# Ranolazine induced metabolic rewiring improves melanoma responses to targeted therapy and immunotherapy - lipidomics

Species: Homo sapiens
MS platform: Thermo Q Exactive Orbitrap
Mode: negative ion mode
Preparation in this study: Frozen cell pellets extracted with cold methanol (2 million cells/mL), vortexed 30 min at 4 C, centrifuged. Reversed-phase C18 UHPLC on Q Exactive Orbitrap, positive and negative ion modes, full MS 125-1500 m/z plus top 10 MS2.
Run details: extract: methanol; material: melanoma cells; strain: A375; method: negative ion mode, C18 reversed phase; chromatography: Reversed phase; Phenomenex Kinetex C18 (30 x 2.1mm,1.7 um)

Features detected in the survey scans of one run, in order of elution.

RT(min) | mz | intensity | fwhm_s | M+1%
3.70 | 241.156 | 3.3e4 | 5 | -
3.71 | 619.641 | 1.0e5 | 7 | 50
3.71 | 873.866 | 4.7e4 | 6 | -
3.71 | 765.663 | 1.5e5 | 3 | 51
3.73 | 704.571 | 3.3e4 | 3 | -
3.74 | 633.657 | 8.8e4 | 8 | 51
3.75 | 843.856 | 7.7e4 | 8 | 64
3.75 | 233.176 | 3.9e4 | 4 | -
3.76 | 767.679 | 1.0e5 | 3 | 49
3.77 | 862.687 | 1.4e5 | 3 | -
3.77 | 793.695 | 4.1e4 | 2 | -
3.77 | 153.868 | 3.5e4 | 2 | -
3.78 | 661.689 | 8.1e4 | 8 | 47
3.78 | 915.914 | 3.1e4 | 5 | -
3.79 | 675.704 | 8.1e4 | 8 | 48
3.79 | 127.087 | 2.4e4 | 2 | -
3.80 | 885.903 | 6.8e4 | 7 | -
3.80 | 255.135 | 4.3e4 | 38 | -
3.80 | 248.141 | 2.7e4 | 3 | -
3.81 | 211.145 | 3.8e4 | 10 | -
3.81 | 177.103 | 2.7e4 | 2 | -
3.81 | 198.113 | 5.8e4 | 42 | -
3.81 | 236.141 | 2.7e4 | 2 | -
3.82 | 886.907 | 4.3e4 | 6 | -
3.82 | 957.962 | 2.8e4 | 2 | -
3.82 | 141.091 | 2.5e4 | 3 | -
3.83 | 172.097 | 5.3e4 | 42 | -
3.83 | 189.113 | 4.1e4 | 9 | -
3.83 | 241.156 | 4.0e4 | 4 | -
3.83 | 196.098 | 3.4e4 | 9 | -
3.83 | 1109.924 | 3.3e4 | 2 | -
3.83 | 208.098 | 3.2e4 | 9 | -
3.83 | 715.612 | 2.9e4 | 7 | -
3.83 | 125.071 | 2.6e4 | 2 | -
3.83 | 232.156 | 2.7e4 | 2 | -
3.84 | 703.735 | 9.4e4 | 6 | 49
3.84 | 240.161 | 3.2e4 | 8 | -
3.84 | 385.152 | 2.7e4 | 3 | -
3.85 | 171.113 | 5.0e4 | 39 | -
3.85 | 244.156 | 4.7e4 | 37 | -
3.85 | 127.050 | 4.3e4 | 36 | -
3.85 | 461.277 | 3.8e4 | 60 | -
3.85 | 279.172 | 3.6e4 | 7 | -
3.85 | 257.151 | 3.5e4 | 9 | -
3.85 | 198.077 | 3.4e4 | 8 | -
3.85 | 231.143 | 3.3e4 | 7 | -
3.85 | 174.113 | 3.2e4 | 5 | -
3.85 | 265.156 | 3.1e4 | 5 | -
3.85 | 267.172 | 3.0e4 | 5 | -
3.85 | 202.108 | 3.0e4 | 4 | -
3.85 | 717.751 | 9.1e4 | 6 | 54
3.85 | 288.182 | 5.1e4 | 40 | -
3.85 | 231.135 | 4.3e4 | 38 | -
3.85 | 197.093 | 3.7e4 | 10 | -
3.85 | 213.125 | 3.4e4 | 7 | -
3.85 | 268.156 | 2.9e4 | 6 | -
3.85 | 284.162 | 2.9e4 | 4 | -
3.86 | 785.672 | 8.5e4 | 11 | 66
3.86 | 927.951 | 5.8e4 | 7 | 73
3.86 | 175.097 | 4.0e4 | 12 | -
3.86 | 256.201 | 3.2e4 | 4 | -
3.86 | 151.051 | 3.0e4 | 11 | -
3.87 | 233.176 | 3.7e4 | 6 | -
3.87 | 238.145 | 3.2e4 | 7 | -
3.88 | 369.193 | 5.7e4 | 69 | -
3.89 | 269.140 | 6.4e4 | 68 | -
3.89 | 325.312 | 5.8e4 | 61 | -
3.89 | 216.880 | 5.2e4 | 19 | -
3.89 | 531.282 | 4.6e4 | 28 | -
3.89 | 746.786 | 4.2e4 | 4 | -
3.89 | 515.250 | 3.5e4 | 18 | -
3.89 | 487.292 | 2.8e4 | 4 | -
3.89 | 353.271 | 3.2e4 | 7 | -
3.89 | 273.171 | 3.0e4 | 3 | -
3.90 | 289.166 | 4.5e4 | 62 | -
3.90 | 250.145 | 4.1e4 | 39 | -
3.91 | 893.740 | 1.0e5 | 4 | 58
3.91 | 920.760 | 7.7e4 | 3 | -
3.91 | 745.782 | 7.6e4 | 6 | -
3.91 | 759.798 | 7.3e4 | 6 | 50
3.91 | 359.208 | 6.3e4 | 73 | -
3.91 | 427.198 | 4.6e4 | 61 | -
3.91 | 329.198 | 4.2e4 | 62 | -
3.91 | 271.083 | 3.9e4 | 59 | -
3.91 | 297.208 | 3.8e4 | 20 | -
3.91 | 329.234 | 3.5e4 | 22 | -
3.91 | 441.287 | 3.0e4 | 5 | -
3.91 | 421.246 | 3.0e4 | 3 | -
3.91 | 441.323 | 3.0e4 | 4 | -
3.91 | 403.198 | 9.9e4 | 107 | -
3.91 | 343.177 | 8.9e4 | 72 | -
3.91 | 271.192 | 7.3e4 | 72 | -
3.91 | 401.183 | 7.2e4 | 73 | -
3.91 | 385.188 | 7.2e4 | 69 | -
3.91 | 413.219 | 7.1e4 | 66 | -
3.91 | 297.135 | 7.1e4 | 70 | -
3.91 | 919.756 | 5.8e4 | 4 | -
3.91 | 431.193 | 5.6e4 | 68 | -
3.91 | 969.998 | 4.7e4 | 7 | -
3.91 | 397.224 | 4.6e4 | 61 | -
3.91 | 345.229 | 4.2e4 | 63 | -
3.91 | 503.288 | 4.1e4 | 62 | -
3.91 | 443.193 | 4.0e4 | 59 | -
3.91 | 633.621 | 3.8e4 | 4 | -
3.91 | 397.188 | 3.7e4 | 58 | -
3.91 | 465.468 | 3.6e4 | 18 | -
3.91 | 455.229 | 3.6e4 | 10 | -
3.91 | 353.162 | 3.5e4 | 13 | -
3.91 | 330.165 | 3.1e4 | 5 | -
3.91 | 499.256 | 3.0e4 | 2 | -
3.92 | 313.130 | 7.5e4 | 79 | -
3.92 | 357.157 | 7.3e4 | 70 | -
3.92 | 299.114 | 7.0e4 | 68 | -
3.92 | 487.256 | 6.3e4 | 64 | -
3.92 | 373.152 | 5.5e4 | 57 | -
3.92 | 197.082 | 5.2e4 | 67 | -
3.92 | 211.098 | 5.0e4 | 65 | -
3.92 | 267.124 | 4.9e4 | 64 | -
3.92 | 363.204 | 4.6e4 | 63 | -
3.92 | 361.224 | 4.6e4 | 64 | -
3.92 | 355.141 | 4.4e4 | 62 | -
3.92 | 253.181 | 4.4e4 | 63 | -
3.92 | 281.140 | 4.4e4 | 60 | -
3.92 | 325.202 | 4.3e4 | 63 | -
3.92 | 457.209 | 4.2e4 | 62 | -
3.92 | 477.234 | 4.0e4 | 56 | -
3.92 | 367.286 | 3.6e4 | 33 | -
3.92 | 353.307 | 3.6e4 | 22 | -
3.92 | 297.099 | 3.5e4 | 58 | -
3.92 | 507.282 | 3.4e4 | 56 | -
3.92 | 391.318 | 3.4e4 | 4 | -
3.92 | 447.261 | 3.2e4 | 15 | -
3.92 | 419.266 | 3.1e4 | 4 | -
3.92 | 387.203 | 1.2e5 | 111 | -
3.92 | 391.199 | 7.6e4 | 70 | -
3.92 | 355.213 | 4.5e4 | 65 | -
3.92 | 325.239 | 4.5e4 | 61 | -
3.92 | 441.214 | 4.1e4 | 22 | -
3.93 | 243.124 | 1.5e5 | 111 | -
3.93 | 339.201 | 1.3e5 | 60 | -
3.93 | 345.156 | 1.3e5 | 80 | -
3.93 | 243.160 | 1.3e5 | 57 | -
3.93 | 287.114 | 1.3e5 | 70 | -
3.93 | 285.208 | 1.2e5 | 56 | -
3.93 | 275.151 | 1.1e5 | 86 | -
3.93 | 199.097 | 1.0e5 | 104 | -
3.93 | 411.158 | 9.2e4 | 14 | -
3.93 | 169.086 | 9.0e4 | 110 | -
3.93 | 255.124 | 8.9e4 | 77 | -
3.93 | 347.172 | 8.1e4 | 72 | -
3.93 | 152.071 | 8.1e4 | 49 | -
3.93 | 243.088 | 8.0e4 | 61 | -
3.93 | 343.141 | 8.0e4 | 75 | -
3.93 | 255.088 | 7.4e4 | 71 | -
3.93 | 215.129 | 7.4e4 | 67 | -
3.93 | 355.177 | 7.3e4 | 72 | -
3.93 | 213.113 | 7.1e4 | 73 | -
3.93 | 283.192 | 7.0e4 | 76 | -
3.93 | 475.256 | 6.8e4 | 59 | -
3.93 | 242.177 | 6.8e4 | 44 | -
3.93 | 285.171 | 6.5e4 | 69 | -
3.93 | 239.129 | 6.3e4 | 65 | -
3.93 | 171.066 | 6.3e4 | 66 | -
3.93 | 269.176 | 6.1e4 | 67 | -
3.93 | 239.092 | 6.0e4 | 66 | -
3.93 | 405.214 | 5.7e4 | 67 | -
3.93 | 313.203 | 5.7e4 | 58 | -
3.93 | 389.219 | 5.6e4 | 67 | -
3.93 | 333.193 | 5.5e4 | 66 | -
3.93 | 263.951 | 5.5e4 | 14 | -
3.93 | 231.124 | 5.4e4 | 65 | -
3.93 | 365.165 | 5.4e4 | 49 | -
3.93 | 457.245 | 5.3e4 | 68 | -
3.93 | 429.250 | 5.3e4 | 66 | -
3.93 | 327.218 | 5.3e4 | 66 | -
3.93 | 311.223 | 5.3e4 | 66 | -
3.93 | 345.193 | 5.1e4 | 66 | -
3.93 | 453.396 | 5.0e4 | 32 | -
3.93 | 169.050 | 4.8e4 | 62 | -
3.93 | 447.135 | 4.5e4 | 56 | -
3.93 | 383.318 | 4.4e4 | 57 | -
3.93 | 369.156 | 4.4e4 | 62 | -
3.93 | 183.066 | 4.4e4 | 62 | -
3.93 | 194.118 | 4.3e4 | 38 | -
3.93 | 399.276 | 4.3e4 | 54 | -
3.93 | 297.171 | 4.2e4 | 60 | -
3.93 | 377.219 | 4.1e4 | 62 | -
3.93 | 437.241 | 4.1e4 | 61 | -
3.93 | 353.199 | 4.1e4 | 62 | -
3.93 | 369.265 | 4.1e4 | 55 | -
3.93 | 443.266 | 3.9e4 | 57 | -
3.93 | 339.146 | 3.9e4 | 61 | -
3.93 | 491.251 | 3.9e4 | 54 | -
3.93 | 371.245 | 3.8e4 | 8 | -
3.93 | 175.097 | 3.8e4 | 20 | -
3.93 | 208.098 | 3.7e4 | 22 | -
3.93 | 156.102 | 3.7e4 | 22 | -
3.93 | 189.040 | 3.6e4 | 8 | -
3.93 | 189.113 | 3.6e4 | 5 | -
3.93 | 365.267 | 3.6e4 | 6 | -
3.93 | 349.188 | 3.5e4 | 60 | -
3.93 | 261.099 | 3.4e4 | 5 | -
3.93 | 225.150 | 3.3e4 | 44 | -
3.93 | 529.303 | 3.2e4 | 6 | -
3.94 | 239.078 | 1.6e5 | 60 | -
3.94 | 315.146 | 1.5e5 | 102 | -
3.94 | 373.187 | 1.4e5 | 120 | -
3.94 | 357.192 | 1.4e5 | 128 | -
3.94 | 359.172 | 1.3e5 | 115 | -
3.94 | 389.183 | 1.1e5 | 113 | -
3.94 | 331.177 | 1.1e5 | 106 | -
3.94 | 227.093 | 1.1e5 | 67 | -
3.94 | 315.182 | 1.0e5 | 108 | -
3.94 | 139.006 | 1.0e5 | 63 | -
3.94 | 157.050 | 1.0e5 | 69 | -
3.94 | 201.113 | 9.9e4 | 101 | -
3.94 | 297.154 | 9.3e4 | 60 | -
3.94 | 285.135 | 8.7e4 | 106 | -
3.94 | 225.113 | 8.3e4 | 73 | -
3.94 | 153.091 | 8.2e4 | 96 | -
3.94 | 283.119 | 7.9e4 | 70 | -
3.94 | 241.145 | 7.9e4 | 79 | -
3.94 | 299.260 | 7.8e4 | 68 | -
3.94 | 375.203 | 7.5e4 | 70 | -
3.94 | 327.146 | 7.4e4 | 79 | -
3.94 | 387.167 | 7.4e4 | 75 | -
3.94 | 287.151 | 7.4e4 | 58 | -
3.94 | 473.240 | 6.5e4 | 70 | -
3.94 | 361.188 | 6.5e4 | 70 | -
3.94 | 285.099 | 6.3e4 | 68 | -
3.94 | 343.213 | 6.3e4 | 68 | -
3.94 | 303.145 | 6.0e4 | 66 | -
3.94 | 443.229 | 5.9e4 | 71 | -
3.94 | 291.146 | 5.9e4 | 65 | -
3.94 | 317.198 | 5.9e4 | 67 | -
3.94 | 399.203 | 5.9e4 | 57 | -
3.94 | 269.104 | 5.6e4 | 66 | -
3.94 | 329.125 | 5.5e4 | 67 | -
3.94 | 195.102 | 5.5e4 | 65 | -
3.94 | 299.223 | 5.5e4 | 57 | -
3.94 | 290.970 | 5.3e4 | 13 | -
3.94 | 150.055 | 5.3e4 | 64 | -
3.94 | 309.174 | 5.2e4 | 57 | -
3.94 | 295.228 | 5.2e4 | 61 | -
3.94 | 197.129 | 5.1e4 | 40 | -
3.94 | 210.114 | 5.1e4 | 39 | -
3.94 | 315.109 | 5.0e4 | 59 | -
3.94 | 357.229 | 5.0e4 | 66 | -
3.94 | 379.199 | 4.9e4 | 61 | -
3.94 | 131.070 | 4.7e4 | 40 | -
3.94 | 489.235 | 4.7e4 | 58 | -
3.94 | 199.061 | 4.5e4 | 61 | -
3.94 | 425.328 | 4.5e4 | 57 | -
3.94 | 233.103 | 4.4e4 | 64 | -
3.94 | 215.165 | 4.4e4 | 62 | -
3.94 | 413.182 | 4.4e4 | 63 | -
3.94 | 301.203 | 4.3e4 | 62 | -
3.94 | 441.250 | 4.2e4 | 57 | -
3.94 | 339.183 | 4.2e4 | 60 | -
3.94 | 341.125 | 4.2e4 | 63 | -
3.94 | 200.093 | 4.1e4 | 59 | -
3.94 | 151.076 | 4.1e4 | 61 | -
3.94 | 491.288 | 4.0e4 | 60 | -
3.94 | 165.066 | 3.9e4 | 37 | -
3.94 | 457.282 | 3.9e4 | 61 | -
3.94 | 425.365 | 3.9e4 | 52 | -
3.94 | 515.287 | 3.9e4 | 57 | -
3.94 | 519.282 | 3.9e4 | 55 | -
3.94 | 329.176 | 3.9e4 | 51 | -
3.94 | 319.141 | 3.9e4 | 9 | -
3.94 | 214.108 | 3.7e4 | 33 | -
3.94 | 194.049 | 3.6e4 | 32 | -
3.94 | 495.443 | 3.6e4 | 56 | -
3.94 | 453.235 | 3.5e4 | 15 | -
3.94 | 449.295 | 3.5e4 | 35 | -
3.94 | 795.553 | 3.5e4 | 10 | -
3.94 | 257.213 | 3.5e4 | 52 | -
3.94 | 393.214 | 3.4e4 | 18 | -
3.94 | 407.195 | 3.4e4 | 11 | -
3.94 | 467.375 | 3.3e4 | 10 | -
3.94 | 214.153 | 3.1e4 | 7 | -
3.95 | 257.140 | 1.4e5 | 89 | -
3.95 | 257.103 | 1.4e5 | 99 | -
3.95 | 155.071 | 1.3e5 | 106 | -
3.95 | 185.081 | 1.3e5 | 69 | -
3.95 | 229.108 | 1.1e5 | 97 | -
3.95 | 137.071 | 1.1e5 | 60 | -
3.95 | 201.077 | 1.1e5 | 99 | -
3.95 | 153.103 | 1.1e5 | 34 | -
3.95 | 217.108 | 1.1e5 | 98 | -
3.95 | 223.145 | 9.5e4 | 33 | -
3.95 | 187.097 | 8.2e4 | 73 | -
3.95 | 187.061 | 7.9e4 | 66 | -
3.95 | 921.768 | 7.6e4 | 5 | 78
3.95 | 375.167 | 7.5e4 | 70 | -
3.95 | 150.066 | 7.4e4 | 48 | -
3.95 | 257.176 | 6.6e4 | 65 | -
3.95 | 181.098 | 6.2e4 | 42 | -
3.95 | 173.081 | 6.2e4 | 69 | -
3.95 | 271.156 | 6.1e4 | 67 | -
3.95 | 180.103 | 5.9e4 | 42 | -
3.95 | 139.076 | 5.8e4 | 67 | -
3.95 | 164.082 | 5.2e4 | 40 | -
3.95 | 139.087 | 5.1e4 | 44 | -
3.95 | 245.140 | 5.1e4 | 68 | -
3.95 | 186.113 | 5.0e4 | 41 | -
3.95 | 255.161 | 4.7e4 | 62 | -
3.95 | 207.114 | 4.7e4 | 40 | -
3.95 | 143.045 | 4.7e4 | 39 | -
3.95 | 360.240 | 4.6e4 | 32 | -
3.95 | 144.066 | 4.6e4 | 37 | -
3.95 | 435.225 | 4.5e4 | 57 | -
3.95 | 158.082 | 4.5e4 | 38 | -
3.95 | 253.109 | 4.4e4 | 61 | -
3.95 | 222.125 | 4.4e4 | 40 | -
3.95 | 168.066 | 4.4e4 | 39 | -
3.95 | 157.061 | 4.3e4 | 35 | -
3.95 | 153.066 | 4.3e4 | 37 | -
3.95 | 200.129 | 4.1e4 | 36 | -
3.95 | 143.034 | 4.0e4 | 61 | -
3.95 | 895.755 | 3.9e4 | 2 | -
3.95 | 138.055 | 3.9e4 | 35 | -
3.95 | 189.861 | 3.8e4 | 4 | -
3.95 | 178.098 | 3.8e4 | 20 | -
3.95 | 413.255 | 3.7e4 | 54 | -
3.95 | 265.156 | 3.7e4 | 19 | -
3.95 | 311.115 | 3.7e4 | 54 | -
3.95 | 485.240 | 3.6e4 | 54 | -
3.95 | 156.066 | 3.5e4 | 14 | -
3.95 | 226.109 | 3.5e4 | 32 | -
3.95 | 256.200 | 3.4e4 | 20 | -
3.95 | 192.103 | 3.3e4 | 20 | -
3.95 | 145.050 | 3.2e4 | 25 | -
3.95 | 261.135 | 3.2e4 | 5 | -
3.95 | 397.297 | 3.1e4 | 10 | -
3.95 | 537.490 | 3.1e4 | 7 | -
3.95 | 221.067 | 3.1e4 | 12 | -
3.95 | 227.129 | 9.9e4 | 86 | -
3.95 | 407.266 | 6.9e4 | 67 | -
3.95 | 303.182 | 5.4e4 | 69 | -
3.95 | 211.145 | 4.6e4 | 23 | -
3.95 | 311.260 | 4.5e4 | 64 | -
3.95 | 261.146 | 4.4e4 | 33 | -
3.95 | 279.172 | 4.3e4 | 21 | -
3.95 | 141.066 | 4.3e4 | 39 | -
3.95 | 385.260 | 4.2e4 | 59 | -
3.95 | 948.790 | 4.1e4 | 2 | -
3.95 | 242.140 | 4.0e4 | 39 | -
3.95 | 383.172 | 4.0e4 | 59 | -
3.95 | 233.176 | 3.7e4 | 20 | -
3.95 | 505.267 | 3.7e4 | 60 | -
3.95 | 439.380 | 3.4e4 | 52 | -
3.95 | 301.094 | 3.3e4 | 7 | -
3.95 | 435.261 | 3.3e4 | 19 | -
3.95 | 241.156 | 3.2e4 | 19 | -
3.95 | 179.082 | 3.2e4 | 22 | -
3.95 | 198.077 | 3.1e4 | 5 | -
3.95 | 240.125 | 2.9e4 | 16 | -
3.96 | 329.289 | 7.9e4 | 57 | -
3.96 | 433.245 | 6.6e4 | 68 | -
3.96 | 298.247 | 5.6e4 | 68 | -
3.96 | 801.845 | 5.4e4 | 8 | 65
3.96 | 787.830 | 5.4e4 | 8 | 79
3.96 | 355.286 | 5.4e4 | 67 | -
3.96 | 341.270 | 5.1e4 | 59 | -
3.96 | 325.167 | 4.5e4 | 64 | -
3.96 | 503.251 | 4.5e4 | 62 | -
3.96 | 383.245 | 3.9e4 | 24 | -
3.96 | 319.177 | 3.9e4 | 60 | -
3.96 | 385.152 | 3.9e4 | 52 | -
3.96 | 355.250 | 3.7e4 | 55 | -
3.96 | 419.194 | 3.6e4 | 53 | -
3.96 | 487.219 | 3.6e4 | 15 | -
3.96 | 1012.044 | 3.5e4 | 4 | -
3.96 | 545.298 | 3.5e4 | 7 | -
3.96 | 177.092 | 3.2e4 | 57 | -
3.97 | 209.949 | 9.6e4 | 21 | -
3.97 | 341.161 | 6.5e4 | 69 | -
3.97 | 477.271 | 5.7e4 | 65 | -
3.97 | 311.151 | 5.3e4 | 66 | -
3.97 | 293.180 | 4.8e4 | 61 | -
3.97 | 517.303 | 4.2e4 | 58 | -
3.97 | 383.208 | 4.1e4 | 59 | -
3.97 | 327.109 | 3.0e4 | 11 | -
3.97 | 153.055 | 2.9e4 | 2 | -
3.97 | 449.241 | 5.3e4 | 64 | -
3.98 | 193.098 | 3.9e4 | 37 | -
3.98 | 421.210 | 3.1e4 | 10 | -
3.99 | 167.071 | 4.5e4 | 66 | -
3.99 | 455.266 | 3.8e4 | 48 | -
3.99 | 286.203 | 3.5e4 | 20 | -
3.99 | 267.172 | 3.0e4 | 2 | -
3.99 | 385.224 | 5.3e4 | 67 | -
3.99 | 253.145 | 3.9e4 | 62 | -
3.99 | 141.091 | 3.0e4 | 6 | -
3.99 | 499.256 | 3.0e4 | 4 | -
4.01 | 272.151 | 5.2e4 | 41 | -
4.01 | 287.187 | 4.5e4 | 68 | -
4.01 | 227.140 | 3.5e4 | 20 | -
4.01 | 213.124 | 3.4e4 | 3 | -
